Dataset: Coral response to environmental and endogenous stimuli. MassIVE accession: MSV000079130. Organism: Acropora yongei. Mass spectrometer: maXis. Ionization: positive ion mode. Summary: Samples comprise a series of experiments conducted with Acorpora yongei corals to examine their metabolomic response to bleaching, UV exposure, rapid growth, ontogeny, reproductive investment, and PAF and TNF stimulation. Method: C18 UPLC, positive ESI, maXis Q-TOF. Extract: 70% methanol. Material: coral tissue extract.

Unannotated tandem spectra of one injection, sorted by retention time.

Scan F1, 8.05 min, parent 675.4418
104.107; 69 | 184.073; 74 | 200.952; 81 | 226.948; 100 | 264.275; 70 | 314.150; 55
375.241; 64 | 377.167; 55 | 399.158; 57 | 438.195; 61 | 502.503; 59 | 514.452; 55
535.469; 61 | 543.373; 57 | 551.483; 57 | 637.361; 55 | 673.355; 77 | 673.445; 62

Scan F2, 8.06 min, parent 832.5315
98.980; 17 | 125.003; 18 | 137.015; 17 | 149.098; 17 | 184.073; 100 | 266.249; 15
313.026; 15 | 336.931; 15 | 370.327; 17 | 417.198; 18 | 473.282; 16 | 597.434; 15
631.435; 17 | 640.277; 15 | 777.467; 20 | 814.583; 51 | 829.476; 15 | 830.555; 15

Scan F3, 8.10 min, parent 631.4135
150.089; 49 | 158.962; 48 | 226.951; 100 | 243.950; 58 | 253.073; 45 | 285.276; 43
290.127; 51 | 315.153; 44 | 335.213; 45 | 339.271; 65 | 347.259; 42 | 381.171; 58
409.269; 47 | 477.360; 49 | 562.315; 47 | 586.391; 43 | 628.399; 47 | 629.394; 44

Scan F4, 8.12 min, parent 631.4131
90.973; 76 | 95.048; 59 | 226.946; 100 | 237.082; 59 | 249.052; 80 | 283.172; 64
294.140; 74 | 313.096; 74 | 313.121; 61 | 320.225; 82 | 339.294; 61 | 359.880; 64
418.272; 66 | 491.072; 58 | 497.341; 59 | 503.261; 57 | 611.333; 58 | 629.271; 70

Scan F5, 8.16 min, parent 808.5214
153.097; 22 | 169.118; 19 | 184.072; 100 | 203.138; 21 | 226.951; 21 | 335.125; 23
371.186; 20 | 398.900; 30 | 404.912; 19 | 425.208; 48 | 477.396; 19 | 479.381; 23
526.458; 20 | 602.431; 19 | 637.406; 20 | 797.435; 20 | 805.533; 37 | 806.540; 26

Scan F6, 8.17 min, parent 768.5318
181.161; 55 | 184.075; 82 | 193.156; 24 | 195.179; 24 | 226.953; 30 | 263.239; 31
273.219; 31 | 274.228; 37 | 280.269; 58 | 283.142; 25 | 290.243; 33 | 328.209; 24
349.079; 28 | 430.923; 32 | 501.295; 35 | 570.489; 80 | 571.493; 84 | 588.504; 100

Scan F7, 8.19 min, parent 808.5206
151.028; 14 | 157.070; 15 | 184.075; 51 | 206.112; 14 | 305.215; 13 | 377.159; 16
393.314; 17 | 413.324; 13 | 479.295; 15 | 482.356; 14 | 553.265; 16 | 689.334; 13
722.875; 14 | 752.266; 13 | 771.514; 15 | 805.526; 100 | 806.534; 60 | 806.642; 20

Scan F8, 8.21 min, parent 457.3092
123.114; 22 | 154.128; 21 | 173.119; 21 | 175.065; 23 | 181.025; 26 | 191.102; 22
195.969; 21 | 200.123; 27 | 214.095; 22 | 243.133; 26 | 254.138; 25 | 281.100; 25
360.134; 22 | 399.019; 20 | 439.320; 100 | 441.327; 52 | 455.309; 47 | 455.396; 28

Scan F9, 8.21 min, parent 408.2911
105.070; 15 | 106.070; 15 | 108.088; 16 | 123.065; 30 | 136.071; 15 | 150.086; 16
159.125; 14 | 164.101; 15 | 165.161; 15 | 178.116; 46 | 192.138; 33 | 231.003; 15
248.162; 17 | 250.176; 100 | 255.135; 15 | 266.164; 31 | 349.207; 18 | 353.024; 16

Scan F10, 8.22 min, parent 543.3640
109.102; 60 | 159.112; 69 | 162.996; 65 | 167.005; 75 | 177.997; 67 | 184.065; 60
200.953; 81 | 219.103; 70 | 265.146; 63 | 273.188; 67 | 279.128; 56 | 357.205; 57
370.311; 57 | 438.254; 63 | 475.324; 66 | 477.222; 57 | 479.310; 100 | 504.656; 57

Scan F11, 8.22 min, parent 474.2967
149.059; 34 | 151.068; 29 | 165.115; 34 | 220.127; 33 | 241.191; 29 | 242.944; 27
250.178; 31 | 266.158; 27 | 283.266; 28 | 284.067; 28 | 358.734; 41 | 393.220; 33
431.311; 29 | 433.317; 35 | 437.321; 36 | 471.361; 42 | 472.144; 30 | 472.375; 100

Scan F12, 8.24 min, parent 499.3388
158.962; 33 | 163.080; 24 | 177.043; 17 | 178.965; 18 | 181.085; 19 | 227.949; 16
230.214; 22 | 253.038; 17 | 343.073; 18 | 371.262; 17 | 413.216; 19 | 439.087; 19
439.318; 34 | 457.328; 100 | 458.334; 64 | 483.345; 18 | 496.827; 22 | 497.323; 21

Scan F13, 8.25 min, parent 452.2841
147.125; 91 | 153.090; 84 | 161.137; 69 | 184.075; 72 | 193.080; 77 | 195.961; 73
200.949; 79 | 201.087; 89 | 267.260; 68 | 279.144; 100 | 340.322; 99 | 341.299; 67
384.188; 83 | 409.341; 85 | 434.350; 71 | 437.321; 68 | 449.275; 76 | 449.364; 71

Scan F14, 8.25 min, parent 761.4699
119.084; 67 | 132.059; 73 | 184.073; 100 | 206.078; 60 | 281.011; 65 | 307.189; 57
330.150; 68 | 365.305; 58 | 382.436; 58 | 386.088; 71 | 404.157; 66 | 447.322; 86
567.451; 60 | 619.412; 56 | 691.512; 57 | 695.369; 69 | 744.424; 68 | 759.930; 71

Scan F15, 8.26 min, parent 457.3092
107.084; 16 | 137.057; 17 | 137.094; 14 | 178.116; 19 | 184.073; 14 | 197.084; 20
215.134; 18 | 227.146; 14 | 232.070; 14 | 241.091; 13 | 307.081; 14 | 316.152; 14
331.203; 14 | 348.255; 13 | 390.283; 17 | 410.327; 14 | 439.310; 21 | 455.331; 100

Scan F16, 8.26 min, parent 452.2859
95.084; 55 | 97.029; 75 | 151.040; 60 | 174.033; 75 | 184.072; 76 | 189.169; 76
202.052; 73 | 212.092; 96 | 298.978; 68 | 334.202; 58 | 353.044; 63 | 382.226; 59
401.342; 59 | 402.251; 64 | 410.182; 56 | 421.234; 80 | 427.194; 56 | 435.323; 100

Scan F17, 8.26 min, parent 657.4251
115.008; 90 | 149.094; 88 | 158.964; 84 | 184.074; 100 | 191.068; 79 | 195.100; 91
262.259; 91 | 274.164; 87 | 333.125; 82 | 363.266; 84 | 373.172; 91 | 374.291; 96
423.168; 87 | 434.178; 85 | 515.386; 81 | 540.405; 82 | 589.383; 87 | 655.287; 82

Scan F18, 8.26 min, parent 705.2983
129.053; 33 | 167.066; 35 | 170.050; 34 | 184.068; 100 | 185.072; 33 | 226.950; 62
235.999; 52 | 290.189; 37 | 301.215; 35 | 305.142; 34 | 362.907; 54 | 436.287; 33
505.415; 52 | 523.435; 43 | 523.443; 64 | 528.356; 34 | 580.445; 35 | 703.441; 46

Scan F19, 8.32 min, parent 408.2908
95.034; 18 | 108.043; 22 | 109.045; 18 | 109.102; 18 | 136.075; 18 | 150.091; 36
166.082; 18 | 173.089; 19 | 178.117; 100 | 179.126; 17 | 192.133; 17 | 206.148; 26
210.132; 18 | 221.170; 25 | 222.181; 18 | 239.133; 17 | 250.176; 86 | 251.182; 18

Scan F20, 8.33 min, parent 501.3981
158.993; 71 | 184.074; 80 | 205.093; 75 | 226.948; 75 | 231.931; 73 | 237.164; 73
282.167; 88 | 287.231; 77 | 311.231; 89 | 350.298; 69 | 381.954; 77 | 391.980; 79
397.358; 80 | 441.345; 71 | 463.250; 71 | 492.827; 67 | 499.350; 100 | 499.383; 68

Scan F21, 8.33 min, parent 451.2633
105.070; 22 | 107.084; 22 | 125.093; 26 | 131.043; 19 | 137.133; 29 | 155.046; 25
178.095; 25 | 180.108; 25 | 238.168; 24 | 241.067; 28 | 254.000; 24 | 257.169; 22
293.245; 21 | 301.205; 20 | 343.224; 100 | 344.227; 39 | 353.201; 26 | 379.174; 21

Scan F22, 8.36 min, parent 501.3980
97.025; 94 | 104.103; 92 | 113.094; 71 | 129.110; 85 | 175.028; 82 | 184.073; 87
206.118; 74 | 219.094; 78 | 233.106; 95 | 241.974; 65 | 259.101; 65 | 345.137; 78
377.260; 85 | 410.179; 72 | 411.360; 67 | 429.741; 64 | 483.423; 64 | 499.352; 100

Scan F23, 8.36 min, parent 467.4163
107.965; 64 | 152.986; 59 | 176.974; 63 | 184.081; 66 | 192.961; 67 | 200.199; 61
225.079; 58 | 237.113; 82 | 251.098; 58 | 284.291; 72 | 299.279; 67 | 324.997; 64
327.160; 64 | 427.324; 94 | 428.326; 59 | 448.322; 61 | 465.134; 81 | 465.293; 100

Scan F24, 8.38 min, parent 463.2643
122.111; 21 | 139.005; 24 | 158.064; 26 | 184.066; 25 | 195.101; 26 | 213.163; 22
231.051; 26 | 290.106; 27 | 311.208; 24 | 327.231; 61 | 327.286; 21 | 351.170; 23
355.220; 100 | 356.221; 39 | 403.303; 26 | 425.305; 21 | 444.403; 23 | 461.361; 26

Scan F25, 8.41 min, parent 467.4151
102.060; 62 | 107.083; 65 | 147.114; 76 | 153.058; 90 | 166.940; 62 | 183.026; 64
209.046; 76 | 213.161; 78 | 221.155; 72 | 225.154; 68 | 279.141; 72 | 289.141; 64
353.188; 64 | 363.172; 74 | 395.116; 80 | 399.229; 94 | 423.301; 75 | 427.313; 100

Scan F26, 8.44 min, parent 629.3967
147.075; 38 | 158.104; 35 | 184.072; 35 | 200.945; 42 | 204.083; 41 | 207.120; 39
218.161; 39 | 269.029; 46 | 279.150; 39 | 291.158; 46 | 327.231; 100 | 328.237; 39
533.421; 66 | 541.356; 39 | 565.362; 39 | 566.313; 39 | 609.300; 38 | 627.417; 38

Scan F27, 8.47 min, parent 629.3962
184.078; 57 | 200.952; 100 | 201.966; 38 | 247.072; 47 | 255.091; 37 | 281.170; 38
315.107; 39 | 320.090; 48 | 349.287; 50 | 442.259; 45 | 493.325; 88 | 494.316; 46
501.309; 37 | 510.822; 42 | 599.445; 39 | 610.321; 39 | 626.415; 39 | 627.357; 43

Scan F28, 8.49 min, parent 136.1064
92.051; 4 | 106.067; 19 | 119.072; 9 | 120.046; 6 | 120.080; 44 | 120.964; 4
121.088; 100 | 121.122; 3 | 122.092; 10 | 122.918; 6 | 123.114; 9 | 123.154; 4
134.096; 16

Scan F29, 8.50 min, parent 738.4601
144.127; 9 | 184.072; 43 | 213.184; 18 | 217.116; 9 | 226.954; 12 | 231.021; 10
267.263; 13 | 269.214; 16 | 270.212; 9 | 286.996; 9 | 287.217; 13 | 300.216; 11
341.303; 10 | 381.299; 49 | 553.484; 100 | 554.482; 47 | 555.485; 9 | 736.548; 15

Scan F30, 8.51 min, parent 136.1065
95.084; 14 | 105.056; 16 | 106.060; 26 | 107.069; 24 | 107.085; 10 | 108.074; 5
115.051; 9 | 119.076; 13 | 120.080; 100 | 121.087; 92 | 122.093; 21 | 124.074; 11
134.098; 12
